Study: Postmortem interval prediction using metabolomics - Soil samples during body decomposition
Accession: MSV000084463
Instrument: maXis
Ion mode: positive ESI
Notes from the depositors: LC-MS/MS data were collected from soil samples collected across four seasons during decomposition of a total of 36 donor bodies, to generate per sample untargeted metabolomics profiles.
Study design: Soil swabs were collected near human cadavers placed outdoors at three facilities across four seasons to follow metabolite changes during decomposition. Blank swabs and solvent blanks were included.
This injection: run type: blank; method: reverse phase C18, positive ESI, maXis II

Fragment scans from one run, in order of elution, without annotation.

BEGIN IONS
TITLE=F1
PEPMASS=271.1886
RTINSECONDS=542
271.190 999
179.161 283
254.244 256
225.106 181
256.005 88
END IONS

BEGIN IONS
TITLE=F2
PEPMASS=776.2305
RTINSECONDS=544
359.025 999
355.070 977
371.093 834
167.052 611
445.122 589
297.080 538
356.051 420
299.061 407
372.093 404
266.996 379
429.039 344
415.039 328
505.094 302
225.045 299
300.069 299
357.056 290
741.198 277
503.100 270
446.137 264
285.007 258
303.001 245
361.013 229
207.009 223
520.143 220
429.089 213
272.169 207
338.110 197
437.186 191
447.349 191
340.664 188
430.091 185
489.384 178
617.450 178
389.120 175
263.208 172
342.004 165
END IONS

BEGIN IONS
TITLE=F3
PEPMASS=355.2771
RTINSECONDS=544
355.281 999
338.336 423
353.265 215
221.163 192
224.042 189
331.295 185
336.323 169
273.977 165
222.056 119
327.277 106
321.304 50
END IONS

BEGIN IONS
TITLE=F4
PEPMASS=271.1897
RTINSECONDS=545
229.134 999
253.171 558
END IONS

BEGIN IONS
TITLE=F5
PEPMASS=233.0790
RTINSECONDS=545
233.081 999
217.074 139
190.078 100
END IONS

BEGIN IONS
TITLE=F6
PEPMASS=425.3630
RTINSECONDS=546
203.125 999
255.170 223
281.205 212
423.243 208
98.112 194
204.132 190
404.345 190
127.079 187
331.275 180
127.150 165
85.103 162
403.342 158
180.997 151
405.363 144
282.254 129
311.127 126
365.140 126
149.042 115
423.381 115
423.425 101
367.204 90
315.190 86
366.863 72
END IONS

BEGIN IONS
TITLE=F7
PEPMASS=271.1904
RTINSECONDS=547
271.188 999
254.188 134
END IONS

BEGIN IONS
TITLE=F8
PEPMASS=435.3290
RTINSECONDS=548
435.332 999
323.207 310
433.299 160
379.262 132
163.070 126
195.083 114
225.133 108
187.104 106
351.261 103
407.326 103
380.232 101
305.206 99
335.172 97
159.082 95
201.157 93
230.144 92
380.260 92
183.118 90
241.164 90
318.056 90
161.093 88
310.246 84
381.288 84
213.091 79
324.183 79
346.244 79
109.103 77
242.082 77
244.833 77
337.162 75
406.347 73
433.391 71
364.247 70
379.215 70
290.149 68
209.124 64
END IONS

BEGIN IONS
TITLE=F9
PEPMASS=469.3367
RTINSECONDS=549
469.331 999
329.172 230
199.073 117
229.103 107
189.006 104
451.409 103
276.108 101
331.195 76
196.112 73
466.544 69
329.289 62
222.222 55
378.833 35
END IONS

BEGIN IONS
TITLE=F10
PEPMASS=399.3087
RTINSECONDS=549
255.214 999
309.203 948
364.259 948
225.084 813
340.360 813
339.231 745
258.126 728
115.883 661
163.075 661
337.107 406
338.109 389
340.079 356
END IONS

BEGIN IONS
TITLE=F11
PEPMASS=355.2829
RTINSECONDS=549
355.278 999
338.342 360
285.010 181
223.087 176
222.053 170
235.072 170
103.074 167
331.297 89
187.826 70
END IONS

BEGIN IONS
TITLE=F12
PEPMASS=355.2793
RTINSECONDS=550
355.277 999
338.318 140
271.248 107
97.100 104
240.067 84
END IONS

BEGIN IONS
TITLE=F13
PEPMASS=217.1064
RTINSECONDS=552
85.072 999
95.085 899
END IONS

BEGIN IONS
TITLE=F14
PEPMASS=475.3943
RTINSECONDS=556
475.400 999
223.121 131
239.115 90
171.008 77
121.019 77
153.011 77
391.303 72
392.305 59
122.015 56
172.010 41
221.077 33
224.118 33
337.104 32
393.310 32
226.124 29
137.004 27
240.102 27
185.052 26
399.179 23
163.077 17
459.334 16
153.984 15
387.719 15
472.418 15
337.076 13
473.735 12
236.856 10
163.908 9
389.771 8
END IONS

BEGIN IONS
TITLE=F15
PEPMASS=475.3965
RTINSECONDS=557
475.400 999
171.016 206
239.112 119
391.312 75
223.128 48
221.105 45
224.107 39
153.163 33
267.196 32
170.993 31
173.013 31
154.951 29
189.063 29
137.002 29
347.289 29
156.997 28
120.885 27
154.995 27
113.001 27
138.012 27
473.413 26
153.005 24
172.009 23
155.017 22
98.990 21
168.985 21
205.092 21
392.292 21
392.317 21
473.349 20
148.081 20
239.085 19
170.955 19
391.237 19
375.284 18
374.296 17
END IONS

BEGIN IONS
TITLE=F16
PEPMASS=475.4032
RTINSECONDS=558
171.015 999
223.112 413
152.991 217
391.311 202
154.999 192
239.109 172
173.012 167
391.286 155
473.440 150
239.076 118
205.113 115
349.232 113
172.026 112
155.023 110
457.089 107
137.000 100
154.002 100
163.069 98
240.121 88
170.985 87
171.988 87
459.375 87
122.010 80
169.126 80
240.071 80
206.117 77
224.114 72
205.093 70
392.245 70
473.331 70
318.263 67
225.116 55
338.129 42
106.063 33
375.013 33
376.792 33
END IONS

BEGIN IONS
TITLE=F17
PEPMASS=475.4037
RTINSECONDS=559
475.401 999
171.013 151
223.118 121
153.001 83
239.110 75
225.115 71
391.297 68
392.309 53
473.358 49
161.046 47
239.063 43
473.411 42
251.103 39
155.016 38
201.861 32
328.984 32
133.074 29
338.112 29
458.372 29
172.016 28
219.183 28
253.299 27
361.200 26
113.134 24
224.124 23
121.017 22
332.165 21
137.003 21
310.102 20
207.102 20
251.044 19
337.130 19
311.113 17
172.874 14
221.090 13
240.088 12
END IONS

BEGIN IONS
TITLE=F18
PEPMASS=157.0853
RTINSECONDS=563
157.076 999
END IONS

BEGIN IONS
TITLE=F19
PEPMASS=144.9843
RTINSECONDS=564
121.965 999
121.915 165
123.960 137
END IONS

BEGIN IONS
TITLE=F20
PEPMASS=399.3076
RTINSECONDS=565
399.305 999
190.916 222
283.274 169
397.445 165
364.216 159
397.293 155
397.360 136
397.402 136
166.187 112
397.185 109
85.972 66
END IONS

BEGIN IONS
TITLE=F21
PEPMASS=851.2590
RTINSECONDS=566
355.072 999
371.102 824
299.056 659
356.072 392
445.131 392
359.031 326
372.100 305
285.009 295
223.063 268
373.084 243
300.063 210
429.082 196
357.065 174
447.111 164
360.022 154
281.049 142
297.086 139
446.121 127
851.249 122
266.998 113
361.026 111
225.048 109
430.089 83
817.197 83
341.014 81
577.126 81
374.097 77
224.067 76
415.020 73
239.094 73
286.004 71
808.010 70
358.976 69
815.217 69
503.104 64
375.067 64
END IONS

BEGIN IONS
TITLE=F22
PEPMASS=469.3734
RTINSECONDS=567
469.372 999
286.855 179
287.167 169
100.111 159
125.086 133
253.200 123
104.969 115
411.359 102
467.226 102
467.375 102
265.138 95
467.269 87
452.229 79
320.988 51
END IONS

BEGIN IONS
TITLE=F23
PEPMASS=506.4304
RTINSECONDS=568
183.214 999
265.197 914
99.120 395
183.192 270
254.107 234
113.135 228
85.097 210
82.993 200
127.153 197
367.084 167
447.403 164
266.195 161
338.104 155
235.077 146
445.380 146
282.267 143
447.284 134
469.368 134
113.111 131
150.049 128
235.117 115
252.221 112
450.404 106
283.210 73
135.847 61
265.304 49
END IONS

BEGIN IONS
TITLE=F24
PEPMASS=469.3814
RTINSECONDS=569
469.377 999
287.171 185
191.032 122
466.369 103
430.383 101
243.133 98
329.274 87
423.908 79
180.991 67
221.058 67
329.253 63
454.324 60
117.032 57
467.359 34
177.086 29
104.968 26
END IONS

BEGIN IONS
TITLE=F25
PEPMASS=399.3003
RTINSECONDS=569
327.197 999
173.103 689
195.050 675
299.166 661
337.065 500
337.096 391
397.271 351
369.138 270
END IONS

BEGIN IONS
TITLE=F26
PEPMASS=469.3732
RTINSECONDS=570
469.372 999
124.077 113
287.162 86
259.202 83
176.103 78
467.330 76
231.171 71
341.347 57
451.328 57
449.419 50
283.129 44
467.385 30
465.376 27
330.253 26
231.732 19
269.273 18
END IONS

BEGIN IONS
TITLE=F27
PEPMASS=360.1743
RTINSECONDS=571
163.077 999
358.303 101
343.132 95
343.160 88
331.137 85
163.010 68
358.191 60
167.994 52
164.079 51
343.233 49
160.152 35
END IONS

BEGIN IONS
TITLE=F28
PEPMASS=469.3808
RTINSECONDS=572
469.379 999
465.448 202
287.166 197
95.093 181
449.301 160
467.216 135
329.285 127
449.407 124
451.414 119
104.968 114
316.029 96
467.415 85
289.190 70
452.439 65
184.932 28
END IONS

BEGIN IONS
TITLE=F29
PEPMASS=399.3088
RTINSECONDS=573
399.314 999
265.183 159
337.101 142
338.117 137
280.222 120
330.979 117
397.431 111
338.337 105
355.185 100
END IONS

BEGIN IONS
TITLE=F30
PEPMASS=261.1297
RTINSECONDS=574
167.052 999
159.064 785
END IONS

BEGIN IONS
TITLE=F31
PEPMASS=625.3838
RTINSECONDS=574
513.259 999
401.134 928
625.383 924
345.072 644
514.261 615
457.186 559
569.315 430
569.281 367
608.396 309
514.204 214
607.387 211
402.122 197
570.317 192
496.262 182
327.082 177
417.136 175
345.167 168
551.323 165
623.197 165
269.042 156
623.029 153
383.155 151
283.251 146
402.045 146
621.975 139
250.975 136
181.144 134
514.614 134
311.142 126
623.011 126
459.212 124
607.333 124
458.175 122
344.840 119
290.931 117
327.067 114
END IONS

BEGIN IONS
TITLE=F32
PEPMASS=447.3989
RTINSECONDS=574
445.234 999
183.216 328
113.125 312
445.163 284
82.987 276
259.032 261
179.066 257
184.214 253
222.187 233
309.021 233
307.168 225
127.139 221
130.079 221
307.187 217
265.193 213
183.197 201
315.102 201
113.098 190
265.165 174
430.043 174
141.159 170
334.105 158
357.331 138
429.091 130
265.094 107
360.964 107
443.122 43
END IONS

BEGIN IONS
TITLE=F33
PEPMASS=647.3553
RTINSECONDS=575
337.103 999
647.356 281
337.062 192
97.070 50
327.340 50
271.197 44
201.114 38
324.318 35
335.173 31
616.584 31
628.366 31
END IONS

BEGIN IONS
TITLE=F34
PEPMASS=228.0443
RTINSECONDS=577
228.046 999
184.128 32
209.158 28
212.071 27
199.095 23
212.193 23
198.122 19
193.220 10
END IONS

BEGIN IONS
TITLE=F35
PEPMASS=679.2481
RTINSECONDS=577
365.136 999
337.107 319
366.141 268
338.109 112
365.085 96
339.111 37
END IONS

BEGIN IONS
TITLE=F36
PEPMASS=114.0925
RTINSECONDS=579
114.093 999
114.065 117
114.021 111
114.509 57
END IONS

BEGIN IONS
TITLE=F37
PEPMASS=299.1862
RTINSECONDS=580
299.186 999
184.139 312
147.107 254
280.234 227
297.329 227
END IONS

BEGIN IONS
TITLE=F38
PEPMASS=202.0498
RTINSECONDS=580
202.050 999
87.014 76
134.043 57
142.088 24
END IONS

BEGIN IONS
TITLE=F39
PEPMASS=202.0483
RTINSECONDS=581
202.050 999
184.135 133
87.032 91
114.038 63
178.927 55
197.984 54
134.036 49
154.030 41
END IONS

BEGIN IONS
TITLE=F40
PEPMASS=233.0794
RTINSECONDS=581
233.078 999
217.067 152
213.188 86
END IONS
